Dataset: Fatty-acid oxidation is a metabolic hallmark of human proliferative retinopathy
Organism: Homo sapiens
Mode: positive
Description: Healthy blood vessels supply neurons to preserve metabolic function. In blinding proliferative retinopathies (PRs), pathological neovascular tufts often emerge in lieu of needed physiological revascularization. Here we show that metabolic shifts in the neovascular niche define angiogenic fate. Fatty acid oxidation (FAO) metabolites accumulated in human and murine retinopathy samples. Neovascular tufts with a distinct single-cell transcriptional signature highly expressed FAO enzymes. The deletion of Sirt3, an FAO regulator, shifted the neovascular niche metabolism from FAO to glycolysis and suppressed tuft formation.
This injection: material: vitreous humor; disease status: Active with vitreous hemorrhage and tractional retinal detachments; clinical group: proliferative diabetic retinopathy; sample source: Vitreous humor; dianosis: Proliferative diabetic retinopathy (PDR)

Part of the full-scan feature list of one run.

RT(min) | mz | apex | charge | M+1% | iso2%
2.02 | 583.756 | 2.0e6 | - | - | -
2.03 | 249.206 | 2.4e6 | 1 | 14 | -
2.04 | 225.196 | 1.0e7 | 1 | 14 | -
2.04 | 158.154 | 7.0e6 | 1 | 9 | -
2.04 | 170.117 | 1.7e6 | - | - | -
2.05 | 583.255 | 1.3e7 | 1 | 32 | 5
2.05 | 169.086 | 5.0e6 | 1 | 8 | -
2.05 | 97.065 | 2.6e6 | - | - | -
2.05 | 153.091 | 2.2e6 | 1 | 8 | -
2.05 | 419.184 | 1.9e6 | - | - | -
2.05 | 336.326 | 1.8e6 | 1 | 19 | -
2.05 | 172.133 | 1.8e6 | 1 | 9 | -
2.05 | 141.091 | 1.7e6 | - | - | -
2.06 | 199.180 | 1.9e7 | 1 | 10 | -
2.06 | 123.080 | 8.3e6 | 1 | 8 | -
2.06 | 315.134 | 5.8e6 | 1 | 15 | -
2.06 | 298.274 | 2.4e6 | 1 | 20 | -
2.06 | 155.107 | 2.4e6 | 1 | 10 | -
2.06 | 183.101 | 2.3e6 | 1 | 9 | -
2.06 | 109.101 | 2.2e6 | 1 | 9 | -
2.06 | 256.227 | 2.1e6 | 1 | 18 | -
2.06 | 121.101 | 2.0e6 | 1 | 9 | -
2.06 | 115.075 | 2.0e6 | - | - | -
2.06 | 137.096 | 2.0e6 | 1 | 10 | -
2.06 | 280.263 | 1.9e6 | - | - | -
2.06 | 183.078 | 1.8e6 | - | - | -
2.06 | 139.075 | 1.7e6 | - | - | -
2.06 | 328.321 | 4.7e7 | 1 | 20 | 2
2.06 | 228.196 | 3.5e7 | 1 | 13 | -
2.06 | 300.290 | 3.4e7 | 1 | 20 | 2
2.06 | 226.180 | 1.2e7 | 1 | 11 | -
2.06 | 244.191 | 4.2e6 | 1 | 12 | -
2.06 | 193.159 | 3.5e6 | 1 | 13 | -
2.06 | 211.169 | 3.5e6 | 1 | 13 | -
2.06 | 175.148 | 2.2e6 | - | - | -
2.06 | 301.118 | 2.1e6 | 1 | 17 | -
2.06 | 214.180 | 1.7e6 | - | - | -
2.07 | 158.027 | 4.9e6 | - | - | -
2.07 | 118.065 | 1.7e6 | - | - | -
2.09 | 140.107 | 3.7e6 | 1 | 7 | -
2.10 | 83.060 | 2.0e6 | - | - | -
2.11 | 214.089 | 2.6e7 | - | - | -
2.13 | 188.066 | 1.7e6 | - | - | -
2.22 | 158.027 | 2.1e6 | - | - | -
2.29 | 124.087 | 2.0e6 | - | - | -
2.34 | 124.087 | 3.9e6 | - | - | -
2.37 | 124.087 | 5.9e6 | - | - | -
2.39 | 124.087 | 6.9e6 | - | - | -
2.44 | 199.180 | 9.3e6 | 1 | 10 | -
2.44 | 211.169 | 4.3e6 | 1 | 10 | -
2.44 | 193.159 | 4.2e6 | 1 | 12 | -
2.44 | 583.255 | 2.4e6 | 1 | 33 | 6
2.44 | 256.227 | 2.3e6 | 1 | 15 | -
2.44 | 315.134 | 1.9e6 | 1 | 18 | -
2.45 | 228.196 | 4.0e7 | 1 | 15 | 1
2.45 | 328.321 | 2.3e7 | 1 | 21 | 2
2.45 | 300.290 | 2.2e7 | 1 | 19 | 1
2.45 | 175.148 | 2.2e6 | 1 | 13 | -
2.45 | 214.180 | 1.7e6 | 1 | 14 | -
2.46 | 226.180 | 1.2e7 | 1 | 14 | 2
2.46 | 244.191 | 4.8e6 | 1 | 13 | -
2.47 | 188.066 | 2.1e6 | 1 | 6 | -
2.47 | 231.072 | 1.7e6 | 1 | 7 | -
2.47 | 198.185 | 4.2e6 | - | - | -
2.53 | 141.041 | 2.7e6 | - | - | -
2.58 | 172.133 | 4.9e6 | 1 | 10 | -
2.58 | 141.041 | 4.5e6 | - | - | -
2.58 | 155.107 | 2.7e6 | 1 | 9 | -
2.61 | 158.027 | 2.7e6 | - | - | -
2.62 | 141.041 | 4.5e6 | 1 | 4 | -
2.62 | 184.046 | 2.5e6 | - | - | -
2.64 | 172.152 | 2.9e6 | 1 | 2 | -
2.65 | 171.149 | 3.1e7 | 1 | 0 | -
2.70 | 141.041 | 3.8e6 | - | - | -
2.71 | 170.118 | 1.8e6 | 1 | 9 | -
2.72 | 141.041 | 4.1e6 | - | - | -
2.76 | 100.076 | 2.5e6 | 1 | 5 | -
2.77 | 184.046 | 2.4e6 | - | - | -
2.80 | 141.041 | 3.8e6 | - | - | -
2.81 | 158.027 | 2.6e6 | - | - | -
2.81 | 151.006 | 3.4e6 | - | - | -
2.86 | 151.006 | 4.9e6 | - | - | -
2.90 | 184.046 | 1.8e6 | - | - | -
2.95 | 184.046 | 2.0e6 | - | - | -
2.95 | 113.034 | 3.1e6 | - | - | -
2.95 | 141.041 | 2.8e6 | - | - | -
2.97 | 195.088 | 8.8e6 | - | - | -
2.98 | 151.006 | 5.3e6 | 1 | 3 | -
2.98 | 113.034 | 4.7e6 | - | - | -
2.98 | 223.027 | 2.3e6 | - | - | -
3.01 | 127.050 | 1.9e6 | 1 | 5 | -
3.02 | 113.034 | 8.8e6 | - | - | -
3.08 | 113.034 | 1.1e7 | - | - | -
3.12 | 158.027 | 2.5e6 | - | - | -
3.14 | 220.118 | 3.1e7 | 1 | 10 | 1
3.18 | 184.046 | 1.7e6 | - | - | -
3.19 | 113.034 | 1.3e7 | - | - | -
3.24 | 113.034 | 1.3e7 | 1 | 4 | 1
3.31 | 181.072 | 1.2e7 | - | - | -
3.34 | 151.006 | 2.7e6 | - | - | -
3.35 | 181.072 | 1.4e7 | 1 | 8 | -
3.47 | 266.104 | 1.9e6 | 1 | 8 | 2
3.54 | 266.104 | 1.7e6 | - | - | -
3.56 | 198.185 | 2.7e6 | - | - | -
3.57 | 247.092 | 1.7e6 | - | - | -
3.59 | 115.050 | 3.6e6 | - | - | -
3.62 | 214.089 | 1.3e7 | - | - | -
3.62 | 115.050 | 4.0e6 | - | - | -
3.63 | 247.092 | 1.9e6 | - | - | -
3.66 | 198.185 | 2.7e6 | - | - | -
3.66 | 114.091 | 2.3e6 | 1 | 6 | -
3.68 | 616.176 | 1.2e7 | 1 | 38 | 7
3.68 | 651.145 | 2.8e6 | 1 | 41 | 27
4.01 | 151.096 | 3.4e6 | - | - | -
4.04 | 211.189 | 2.7e6 | 1 | 9 | -
4.14 | 155.045 | 4.7e6 | - | - | -
4.16 | 169.036 | 3.2e6 | - | - | -
4.20 | 158.027 | 3.9e6 | - | - | -
4.20 | 170.039 | 2.4e6 | - | - | -
4.21 | 245.077 | 2.1e7 | 1 | 10 | 1
4.21 | 209.056 | 1.5e7 | 1 | 10 | 1
4.21 | 155.045 | 5.3e6 | 1 | 6 | 1
4.21 | 179.045 | 3.9e6 | 1 | 8 | -
4.22 | 74.096 | 1.6e6 | - | - | -
4.26 | 158.027 | 4.5e6 | - | - | -
4.31 | 169.036 | 6.5e7 | 1 | 0 | -
4.31 | 158.027 | 5.3e6 | - | - | -
4.32 | 170.039 | 3.6e6 | - | - | -
4.32 | 153.066 | 3.2e6 | - | - | -
4.32 | 141.041 | 1.7e6 | 1 | 4 | -
4.35 | 140.107 | 3.3e6 | - | - | -
4.36 | 153.066 | 2.8e7 | - | - | -
4.36 | 158.027 | 5.6e6 | - | - | -
4.38 | 100.076 | 5.0e6 | - | - | -
4.38 | 153.066 | 3.4e7 | 1 | 7 | -
4.40 | 130.159 | 3.9e6 | - | - | -
4.41 | 100.076 | 2.4e7 | 1 | 3 | -
4.41 | 158.027 | 5.5e6 | - | - | -
4.42 | 100.076 | 2.5e7 | 1 | 6 | -
4.44 | 100.076 | 2.6e7 | 1 | 0 | -
4.44 | 134.045 | 2.5e6 | - | - | -
4.47 | 100.076 | 2.8e7 | 1 | 0 | -
4.47 | 130.159 | 7.3e6 | - | - | -
4.48 | 130.159 | 9.0e6 | - | - | -
4.48 | 176.055 | 3.1e6 | 1 | 6 | -
4.48 | 158.045 | 2.7e6 | - | - | -
4.49 | 102.066 | 1.8e6 | 1 | 4 | -
4.50 | 134.045 | 4.1e6 | 1 | 4 | 1
4.54 | 140.107 | 3.3e6 | - | - | -
4.56 | 130.050 | 3.1e6 | - | - | -
4.60 | 130.159 | 1.7e7 | 1 | 0 | -
4.62 | 140.107 | 4.5e6 | 1 | 8 | -
4.62 | 85.028 | 3.3e6 | 1 | 4 | -
4.62 | 127.039 | 1.8e6 | - | - | -
4.65 | 130.159 | 1.9e7 | 1 | 9 | -
4.66 | 126.022 | 9.2e6 | 1 | 2 | 4
4.66 | 168.032 | 2.8e6 | - | - | -
4.66 | 198.043 | 2.7e6 | - | - | -
4.66 | 74.096 | 2.7e6 | 1 | 4 | -
4.67 | 130.050 | 7.5e6 | - | - | -
4.67 | 158.027 | 7.3e6 | - | - | -
4.67 | 248.092 | 2.1e6 | 1 | 14 | -
4.68 | 265.118 | 4.2e7 | 1 | 14 | 1
4.69 | 118.065 | 2.1e6 | - | - | -
4.70 | 83.060 | 2.1e6 | 1 | 6 | -
4.73 | 130.159 | 3.4e6 | - | - | -
4.74 | 118.065 | 2.1e6 | - | - | -
4.75 | 180.065 | 4.3e6 | 1 | 9 | -
4.78 | 141.000 | 2.3e6 | - | - | -
4.79 | 198.185 | 2.8e6 | - | - | -
4.79 | 118.065 | 2.1e6 | - | - | -
4.79 | 216.085 | 1.7e6 | - | - | -
4.79 | 83.060 | 2.2e6 | - | - | -
4.80 | 171.149 | 2.2e6 | - | - | -
4.81 | 158.027 | 8.0e6 | - | - | -
4.81 | 180.086 | 2.0e6 | - | - | -
4.82 | 214.089 | 3.8e7 | 1 | 11 | -
4.82 | 198.097 | 3.0e6 | 1 | 6 | -
4.82 | 141.000 | 2.4e6 | 1 | 8 | -
4.82 | 144.065 | 1.9e6 | 1 | 7 | -
4.84 | 158.027 | 7.5e6 | - | - | -
4.85 | 171.149 | 2.1e6 | - | - | -
4.86 | 137.046 | 2.6e7 | - | - | -
4.86 | 203.052 | 2.3e7 | 1 | 6 | 1
4.89 | 144.982 | 2.5e6 | - | - | -
4.90 | 137.046 | 3.6e7 | 1 | 5 | 5
4.90 | 159.028 | 5.1e6 | 1 | 7 | -
4.90 | 171.149 | 2.1e6 | - | - | -
4.91 | 271.092 | 7.7e6 | 1 | 10 | 1
4.91 | 159.028 | 6.2e6 | 1 | 5 | -
4.93 | 263.074 | 2.8e6 | 1 | 8 | 2
4.94 | 118.065 | 1.9e6 | - | - | -
4.95 | 83.060 | 2.3e6 | - | - | -
4.95 | 171.149 | 2.0e6 | - | - | -
4.96 | 141.000 | 2.2e6 | - | - | -
4.97 | 199.108 | 2.4e6 | 1 | 9 | -
5.01 | 158.027 | 7.1e6 | 1 | 7 | -
5.02 | 110.020 | 2.0e6 | - | - | -
5.03 | 130.159 | 3.5e6 | - | - | -
5.04 | 144.982 | 2.5e6 | - | - | -
5.05 | 153.066 | 9.5e6 | - | - | -
5.07 | 268.104 | 3.0e6 | 1 | 9 | -
5.07 | 136.039 | 3.8e6 | - | - | -
5.07 | 110.020 | 2.1e6 | - | - | -
5.08 | 153.066 | 2.8e7 | 1 | 7 | -
5.08 | 130.159 | 3.8e6 | - | - | -
5.08 | 141.000 | 2.0e6 | - | - | -
5.09 | 182.985 | 1.2e7 | 1 | 5 | 3
5.09 | 141.958 | 7.1e6 | 1 | 3 | 3
5.09 | 98.512 | 5.4e6 | - | - | -
5.09 | 172.956 | 2.2e6 | 1 | 4 | 33
5.10 | 136.039 | 3.6e6 | 1 | 6 | -
5.11 | 154.050 | 3.8e6 | 1 | 7 | -
5.11 | 175.048 | 3.7e6 | 1 | 7 | -
5.12 | 153.066 | 2.3e7 | 1 | 0 | 1
5.15 | 198.185 | 3.1e6 | - | - | -
5.15 | 98.512 | 1.8e6 | - | - | -
5.16 | 158.027 | 6.7e6 | - | - | -
5.16 | 130.159 | 3.8e6 | - | - | -
5.16 | 257.074 | 2.2e6 | 1 | 9 | -
5.17 | 141.000 | 2.0e6 | - | - | -
5.18 | 171.149 | 1.7e6 | - | - | -
5.19 | 110.020 | 4.3e6 | - | - | -
5.19 | 144.982 | 3.3e6 | - | - | -
5.19 | 98.512 | 3.1e6 | - | - | -
5.19 | 172.956 | 2.6e6 | - | - | -
5.22 | 110.020 | 4.2e6 | - | - | -
5.22 | 98.512 | 2.9e6 | - | - | -
5.22 | 116.071 | 1.8e6 | 1 | 5 | -
5.27 | 182.985 | 1.2e7 | 1 | 5 | -
5.27 | 141.958 | 8.0e6 | 1 | 2 | 3
5.27 | 110.020 | 7.9e6 | - | - | -
5.27 | 172.956 | 3.0e6 | 1 | 4 | 32
5.28 | 83.060 | 1.9e6 | - | - | -
5.29 | 171.149 | 1.7e6 | - | - | -
5.30 | 172.956 | 2.7e6 | - | - | -
5.34 | 113.964 | 2.3e6 | - | - | -
5.34 | 138.995 | 1.9e6 | - | - | -
5.34 | 154.990 | 1.7e6 | - | - | -
5.35 | 171.149 | 1.7e6 | - | - | -
5.38 | 158.027 | 6.1e6 | 1 | 7 | -
5.39 | 144.982 | 2.6e6 | - | - | -
5.40 | 227.175 | 2.2e8 | 1 | 13 | 1
5.40 | 182.985 | 1.0e7 | 1 | 2 | 7
5.40 | 141.958 | 6.5e6 | 1 | 2 | -
5.40 | 209.165 | 3.5e6 | 1 | 11 | -
5.40 | 172.956 | 2.2e6 | 1 | 6 | 38
5.41 | 110.020 | 4.3e6 | - | - | -
5.41 | 249.157 | 3.4e6 | 1 | 11 | 2
5.41 | 98.512 | 2.7e6 | - | - | -
5.41 | 181.053 | 2.1e6 | 1 | 5 | 4
5.41 | 171.149 | 1.7e6 | - | - | -
5.43 | 144.982 | 3.3e6 | - | - | -
5.45 | 83.060 | 1.9e6 | - | - | -
5.47 | 205.068 | 1.1e7 | 1 | 6 | -
5.47 | 244.079 | 3.1e6 | 1 | 8 | -
5.48 | 98.512 | 3.1e6 | - | - | -
5.49 | 158.027 | 5.5e6 | - | - | -
5.49 | 198.185 | 3.0e6 | - | - | -
5.50 | 110.020 | 7.0e6 | - | - | -
5.52 | 335.095 | 2.1e6 | 1 | 11 | 2
5.58 | 171.149 | 1.8e6 | - | - | -
5.60 | 182.985 | 1.1e7 | 1 | 5 | -
5.60 | 141.958 | 7.2e6 | 1 | 3 | 4
5.60 | 110.020 | 3.7e6 | - | - | -
5.60 | 172.956 | 3.4e6 | 1 | 4 | 28
5.60 | 98.512 | 2.6e6 | - | - | -
5.65 | 182.985 | 1.7e7 | 1 | 5 | 7
5.65 | 110.020 | 6.3e6 | - | - | -
5.65 | 158.027 | 4.9e6 | - | - | -
5.65 | 172.956 | 4.9e6 | 1 | 3 | 32
5.65 | 98.512 | 3.9e6 | - | - | -
5.65 | 130.159 | 2.8e6 | - | - | -
5.65 | 138.995 | 2.7e6 | - | - | -
5.65 | 113.964 | 2.2e6 | - | - | -
5.68 | 140.107 | 2.1e6 | 1 | 9 | -
5.68 | 277.089 | 1.7e6 | 1 | 8 | 2
5.70 | 141.958 | 3.6e6 | - | - | -
5.72 | 299.162 | 8.4e6 | 1 | 13 | 1
5.73 | 182.985 | 1.0e7 | 1 | 5 | 8
5.73 | 110.020 | 2.9e6 | - | - | -
5.73 | 98.512 | 2.2e6 | - | - | -
5.73 | 172.956 | 2.0e6 | - | - | -
5.75 | 473.173 | 8.9e6 | 1 | 23 | 3
5.75 | 453.167 | 5.4e6 | 1 | 22 | 3
5.76 | 435.157 | 3.1e6 | 1 | 23 | 3
5.77 | 185.128 | 8.4e6 | 1 | 9 | -
5.78 | 130.159 | 3.5e6 | - | - | -
5.79 | 141.959 | 3.9e6 | 1 | 3 | -
5.82 | 166.072 | 2.1e6 | - | - | -
5.85 | 166.072 | 3.8e6 | 1 | 6 | -
5.85 | 198.185 | 2.9e6 | - | - | -
5.86 | 130.159 | 8.3e6 | - | - | -
5.86 | 171.149 | 1.7e6 | - | - | -
5.88 | 172.956 | 2.8e6 | 1 | 3 | 29
5.88 | 110.020 | 1.9e6 | - | - | -
5.90 | 198.185 | 2.9e6 | - | - | -
5.91 | 182.985 | 1.4e7 | 1 | 6 | -
5.91 | 141.959 | 1.0e7 | 1 | 3 | 4
5.91 | 98.512 | 5.7e6 | - | - | -
5.91 | 113.964 | 1.7e6 | - | - | -
5.93 | 112.050 | 1.8e6 | 1 | 3 | -
5.96 | 141.959 | 6.2e6 | - | - | -
5.97 | 130.159 | 1.2e7 | - | - | -
5.97 | 144.982 | 4.1e6 | - | - | -
5.97 | 158.027 | 3.8e6 | - | - | -
5.98 | 214.253 | 5.8e6 | 1 | 15 | 1
5.99 | 277.089 | 5.8e6 | 1 | 9 | 2
6.00 | 130.061 | 2.0e6 | 1 | 3 | -
6.01 | 144.982 | 5.1e6 | - | - | -
6.03 | 126.022 | 2.1e6 | - | - | -
6.07 | 130.159 | 1.6e7 | - | - | -
6.07 | 126.022 | 1.3e7 | - | - | -
6.08 | 289.227 | 1.5e7 | 1 | 20 | 1
6.08 | 126.022 | 1.5e7 | 1 | 3 | 5
6.09 | 203.139 | 2.2e6 | - | - | -
6.09 | 126.022 | 1.7e7 | 1 | 2 | 5
6.09 | 353.222 | 2.9e6 | 1 | 21 | 2
6.11 | 203.139 | 2.9e6 | 1 | 10 | -
6.12 | 131.162 | 8.6e6 | 1 | 4 | -
6.12 | 365.105 | 3.6e6 | 1 | 13 | 2
6.13 | 130.159 | 1.0e8 | 1 | 0 | -
6.14 | 131.162 | 8.6e6 | 1 | 4 | -
6.15 | 74.096 | 3.0e6 | - | - | -
6.16 | 182.985 | 5.9e6 | 1 | 5 | 10
6.18 | 144.982 | 7.3e6 | 1 | 4 | 47
6.19 | 203.052 | 4.1e6 | 1 | 6 | 1
6.19 | 171.149 | 1.7e6 | - | - | -
6.20 | 124.087 | 1.8e6 | - | - | -
6.21 | 144.982 | 7.6e6 | 1 | 4 | 45
6.22 | 369.384 | 1.9e6 | 1 | 21 | 2
6.23 | 182.985 | 1.3e7 | 1 | 5 | -
6.23 | 110.020 | 2.2e6 | - | - | -
6.23 | 172.956 | 1.7e6 | 1 | 3 | 29
6.23 | 98.512 | 1.7e6 | - | - | -
6.23 | 74.096 | 3.5e6 | - | - | -
6.27 | 146.980 | 3.4e6 | - | - | -
6.27 | 171.149 | 1.7e6 | - | - | -
6.29 | 144.982 | 7.1e6 | - | - | -
6.29 | 141.959 | 6.1e6 | - | - | -
6.31 | 235.180 | 3.7e8 | 1 | 15 | 1
6.31 | 236.177 | 1.8e6 | 1 | 20 | 6
6.35 | 214.089 | 1.5e7 | - | - | -
6.35 | 74.096 | 3.9e6 | - | - | -
6.36 | 158.027 | 2.9e6 | - | - | -
6.37 | 141.959 | 2.9e6 | - | - | -
6.37 | 171.149 | 1.7e6 | - | - | -
6.38 | 74.096 | 3.8e6 | - | - | -
6.40 | 158.027 | 3.0e6 | - | - | -
6.40 | 304.154 | 2.2e6 | - | - | -
6.42 | 182.985 | 7.1e6 | - | - | -
6.43 | 144.982 | 3.2e6 | - | - | -
6.44 | 365.105 | 4.5e6 | 1 | 13 | 2
6.45 | 124.087 | 2.2e6 | - | - | -
6.50 | 453.343 | 2.3e7 | 1 | 26 | 3
6.50 | 182.985 | 1.1e7 | 1 | 5 | 12
6.50 | 198.185 | 2.9e6 | - | - | -
6.50 | 227.175 | 2.8e6 | 2 | 21 | -
6.50 | 138.995 | 1.7e6 | - | - | -
6.51 | 141.958 | 7.7e6 | 1 | 3 | 5
6.52 | 158.027 | 2.7e6 | - | - | -
6.53 | 124.087 | 2.3e6 | - | - | -
6.54 | 101.071 | 2.0e6 | 1 | 6 | -
6.55 | 136.048 | 6.8e7 | 1 | 4 | -
6.55 | 115.069 | 2.1e7 | - | - | -
6.55 | 289.047 | 2.3e6 | - | - | -
6.57 | 114.066 | 8.6e8 | 1 | 5 | -
6.57 | 249.107 | 1.8e7 | 1 | 8 | -
6.57 | 136.048 | 7.3e7 | 1 | 4 | -
6.57 | 227.125 | 3.0e7 | 1 | 8 | -
6.57 | 115.063 | 9.6e6 | 1 | 4 | -
6.57 | 188.070 | 6.9e6 | - | - | -
6.57 | 86.071 | 2.5e6 | - | - | -
6.59 | 114.066 | 8.1e8 | 1 | 5 | -
6.59 | 205.097 | 7.2e6 | 1 | 10 | -
6.60 | 188.070 | 9.8e6 | 1 | 13 | -
6.61 | 214.089 | 1.2e7 | - | - | -
6.62 | 74.096 | 6.1e6 | - | - | -
6.63 | 114.066 | 1.0e8 | - | - | -
6.64 | 158.027 | 2.2e6 | - | - | -
6.64 | 101.071 | 2.2e6 | - | - | -
6.64 | 74.096 | 6.4e6 | - | - | -
6.64 | 146.092 | 1.9e6 | - | - | -
6.65 | 214.089 | 1.2e7 | - | - | -
6.67 | 146.092 | 5.7e6 | 1 | 5 | -
6.67 | 198.185 | 2.8e6 | - | - | -
6.67 | 101.071 | 2.2e6 | - | - | -
6.70 | 74.096 | 7.2e6 | - | - | -
6.71 | 760.585 | 2.1e6 | 1 | 44 | 11
6.71 | 758.569 | 1.8e6 | 1 | 44 | -
6.73 | 74.096 | 8.5e6 | - | - | -
6.75 | 144.982 | 2.4e6 | 1 | 4 | 44
6.77 | 74.096 | 9.3e6 | - | - | -
6.77 | 182.985 | 4.6e6 | 1 | 5 | -
6.77 | 141.959 | 2.9e6 | 1 | 2 | -
6.77 | 101.071 | 2.1e6 | - | - | -
6.80 | 74.096 | 8.7e6 | - | - | -
6.82 | 127.125 | 1.7e6 | 1 | 10 | -
6.83 | 166.086 | 3.7e7 | 1 | 0 | -
6.83 | 120.081 | 2.4e7 | 1 | 8 | -
